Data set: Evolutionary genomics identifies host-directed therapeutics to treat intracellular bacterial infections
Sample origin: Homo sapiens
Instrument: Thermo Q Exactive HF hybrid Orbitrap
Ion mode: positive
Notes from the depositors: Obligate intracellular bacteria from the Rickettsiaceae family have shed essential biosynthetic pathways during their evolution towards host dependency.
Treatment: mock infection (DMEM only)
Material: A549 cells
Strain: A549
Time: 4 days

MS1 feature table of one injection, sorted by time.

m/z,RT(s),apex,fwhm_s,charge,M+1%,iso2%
268.104,24,1.0e6,1,-,-,-
337.235,25,1.4e6,3,1,20,-
294.939,25,3.2e6,2,-,-,-
422.164,25,1.2e6,2,1,26,-
430.914,26,1.0e7,2,1,7,-
362.926,26,8.4e6,2,-,-,-
498.901,26,6.5e6,2,1,9,-
305.157,26,5.2e6,2,1,13,-
359.240,26,4.6e6,2,1,17,-
566.888,26,4.6e6,2,-,-,-
634.876,26,3.1e6,2,-,-,-
702.863,26,2.3e6,2,-,-,-
770.851,26,1.9e6,2,-,-,-
838.838,26,1.3e6,2,-,-,-
906.825,26,1.2e6,2,-,-,-
331.209,26,1.2e6,2,-,-,-
375.214,26,1.2e6,2,-,-,-
242.925,26,1.1e6,2,-,-,-
353.157,26,1.1e6,3,1,20,-
302.218,26,1.1e6,2,1,15,-
425.287,26,1.0e6,2,1,24,-
1042.800,26,9.8e5,2,-,-,-
309.131,26,9.4e5,3,1,16,-
446.887,26,9.3e5,2,-,-,-
974.812,26,9.2e5,2,-,-,-
349.183,26,8.8e5,2,-,-,-
275.110,26,7.3e5,3,-,-,-
277.105,26,4.8e6,2,1,10,-
283.175,26,1.7e6,6,1,12,-
317.138,26,1.2e6,2,-,-,-
287.127,26,1.2e6,3,-,-,-
321.131,26,1.0e6,2,-,-,-
247.115,26,9.1e5,2,-,-,-
344.228,26,8.1e5,7,-,-,-
322.174,26,7.7e5,3,-,-,-
351.099,26,7.4e5,3,-,-,-
239.149,26,9.3e6,6,1,11,-
485.358,26,7.9e6,2,1,28,5
243.183,26,7.6e6,2,2,30,-
261.112,26,6.2e6,3,1,9,-
231.120,26,1.8e6,4,-,-,-
260.115,26,1.4e6,3,-,-,-
256.175,26,9.5e5,5,-,-,-
287.108,26,7.9e5,3,-,-,-
277.086,26,7.7e5,3,-,-,-
225.121,27,1.2e6,3,-,-,-
316.212,27,4.7e6,3,1,18,-
239.137,27,1.3e6,3,-,-,-
299.089,27,7.8e5,3,-,-,-
259.105,27,7.8e5,3,-,-,-
338.205,28,2.6e6,3,1,16,-
352.220,28,1.9e6,3,1,19,-
245.136,28,1.5e6,3,-,-,-
354.179,28,1.3e6,3,-,-,-
223.154,28,1.2e6,3,-,-,-
243.120,28,1.2e6,3,-,-,-
324.189,28,1.1e6,3,-,-,-
251.125,28,1.1e6,3,-,-,-
287.089,28,1.1e6,3,-,-,-
259.115,28,9.9e5,4,-,-,-
267.168,28,8.2e5,3,-,-,-
267.131,28,8.1e5,5,-,-,-
312.201,28,7.9e5,3,-,-,-
270.191,28,7.6e5,4,-,-,-
271.152,28,4.3e6,3,1,10,-
259.151,28,2.1e6,2,-,-,-
345.131,28,1.9e6,3,1,19,-
281.183,28,1.8e6,2,-,-,-
268.176,28,1.5e6,3,-,-,-
271.115,28,1.4e6,3,-,-,-
287.146,28,1.2e6,3,-,-,-
415.303,28,1.2e6,3,-,-,-
357.131,28,1.1e6,3,-,-,-
285.131,28,1.1e6,3,-,-,-
259.202,28,1.0e6,3,-,-,-
311.147,28,9.0e5,5,-,-,-
267.120,28,8.4e5,3,-,-,-
284.207,28,8.4e5,4,-,-,-
386.205,28,8.1e5,2,-,-,-
269.136,28,8.1e5,3,-,-,-
345.151,28,7.9e5,4,-,-,-
279.120,28,7.5e5,3,-,-,-
555.364,28,7.4e5,3,-,-,-
343.115,28,7.4e5,3,-,-,-
335.269,28,7.3e5,4,-,-,-
237.170,28,7.3e5,3,-,-,-
315.168,28,7.2e5,3,-,-,-
329.157,29,3.7e6,3,1,16,9
567.364,29,2.0e6,3,1,39,-
341.157,29,1.3e6,4,1,25,-
327.141,29,1.2e6,3,-,-,-
313.162,29,1.1e6,6,-,-,-
323.146,29,1.1e6,6,-,-,-
253.164,29,1.0e6,4,-,-,-
289.141,29,9.1e5,3,-,-,-
339.141,29,7.4e5,6,-,-,-
383.168,29,7.4e5,4,-,-,-
526.361,29,4.7e6,4,2,68,-
434.780,29,3.6e6,3,2,44,-
317.174,29,2.9e6,3,1,13,-
351.243,29,1.9e6,4,3,66,-
249.170,29,1.4e6,3,-,-,-
381.188,29,9.2e5,8,-,-,-
316.177,29,9.0e5,3,-,-,-
325.162,29,8.5e5,6,-,-,-
245.186,29,8.4e5,3,-,-,-
343.173,29,7.7e5,4,-,-,-
403.194,29,1.3e6,3,-,-,-
240.180,29,1.2e6,5,-,-,-
231.159,29,1.1e6,3,-,-,-
585.375,29,1.0e6,3,1,36,-
362.759,29,9.6e5,4,2,56,-
295.211,29,8.9e5,3,-,-,-
583.396,29,7.8e5,2,1,37,-
302.196,29,7.7e5,5,-,-,-
768.537,30,2.4e6,3,1,56,14
296.243,30,1.7e6,3,-,-,-
318.191,30,1.6e6,4,-,-,-
256.850,30,1.4e6,3,3,53,-
234.206,30,1.4e6,3,-,-,-
352.233,30,1.2e6,3,-,-,-
364.233,30,1.0e6,6,-,-,-
346.222,30,1.8e6,5,1,16,-
387.199,30,9.4e5,5,-,-,-
340.269,31,9.9e5,3,-,-,-
320.207,31,9.6e5,3,-,-,-
434.275,31,9.5e5,6,-,-,-
374.217,31,9.2e5,4,-,-,-
331.209,31,9.6e6,2,1,14,-
326.254,31,6.2e6,2,1,17,-
324.238,31,3.8e6,2,1,18,-
362.217,31,1.9e6,3,1,22,-
420.259,31,1.8e6,3,1,19,-
334.222,31,1.6e6,3,-,-,-
376.233,31,1.5e6,6,1,24,-
397.183,31,1.4e6,6,-,-,-
247.111,31,1.2e6,2,-,-,-
436.254,31,1.1e6,5,-,-,-
464.286,31,1.1e6,5,1,26,-
348.238,31,1.1e6,3,1,22,-
329.194,31,1.0e6,3,-,-,-
388.233,31,1.0e6,4,-,-,-
360.238,31,9.8e5,5,-,-,-
418.244,31,9.0e5,6,-,-,-
476.286,31,8.9e5,5,-,-,-
450.270,31,8.5e5,6,-,-,-
462.270,31,7.7e5,6,1,27,-
434.238,31,7.6e5,4,-,-,-
448.254,31,7.6e5,5,-,-,-
390.212,31,7.5e5,4,-,-,-
226.180,32,7.0e6,2,1,15,-
882.569,32,5.3e6,2,1,50,13
244.191,32,2.4e6,2,-,-,-
266.173,32,1.6e6,2,-,-,-
334.186,32,1.6e6,3,-,-,-
392.228,32,1.5e6,6,1,23,-
406.280,32,9.0e5,5,-,-,-
402.248,32,8.9e5,3,-,-,-
478.301,32,8.9e5,4,-,-,-
399.199,32,7.8e5,6,-,-,-
294.861,32,7.4e5,2,-,-,-
430.243,32,7.4e5,3,-,-,-
576.369,32,4.8e6,3,2,66,-
384.582,32,1.4e6,3,3,49,-
427.281,32,1.0e6,2,1,27,-
455.225,32,9.1e5,7,-,-,-
401.178,32,8.7e5,6,-,-,-
388.269,32,7.5e5,8,-,-,-
404.264,32,1.5e6,6,1,22,-
390.248,32,1.2e6,6,1,21,-
459.220,32,1.0e6,5,-,-,-
358.222,32,9.5e5,4,-,-,-
441.210,32,9.1e5,9,-,-,-
418.280,32,8.1e5,5,-,-,-
425.215,32,7.6e5,10,-,-,-
446.311,32,7.5e5,6,-,-,-
384.295,33,9.0e6,2,1,16,-
293.196,33,5.0e6,2,1,15,-
367.269,33,3.8e6,2,1,18,-
350.217,33,1.9e6,3,-,-,-
310.222,33,1.4e6,3,-,-,-
389.251,33,1.4e6,2,-,-,-
322.186,33,1.3e6,3,-,-,-
315.178,33,1.3e6,3,-,-,-
299.110,33,9.2e5,2,-,-,-
338.253,33,8.7e5,3,-,-,-
448.291,33,8.0e5,10,1,25,-
340.233,33,7.6e5,2,-,-,-
406.244,33,9.9e5,7,-,-,-
308.207,33,9.1e5,3,-,-,-
382.280,33,8.5e5,3,-,-,-
462.306,33,7.6e5,7,-,-,-
385.183,34,2.0e6,4,1,21,-
431.095,34,9.7e5,3,1,27,-
466.301,34,8.4e5,6,-,-,-
300.290,34,2.8e6,2,1,19,-
408.259,34,1.9e6,4,1,26,-
641.437,34,1.2e6,2,1,34,-
302.917,34,8.1e5,3,-,-,-
394.244,34,8.0e5,6,-,-,-
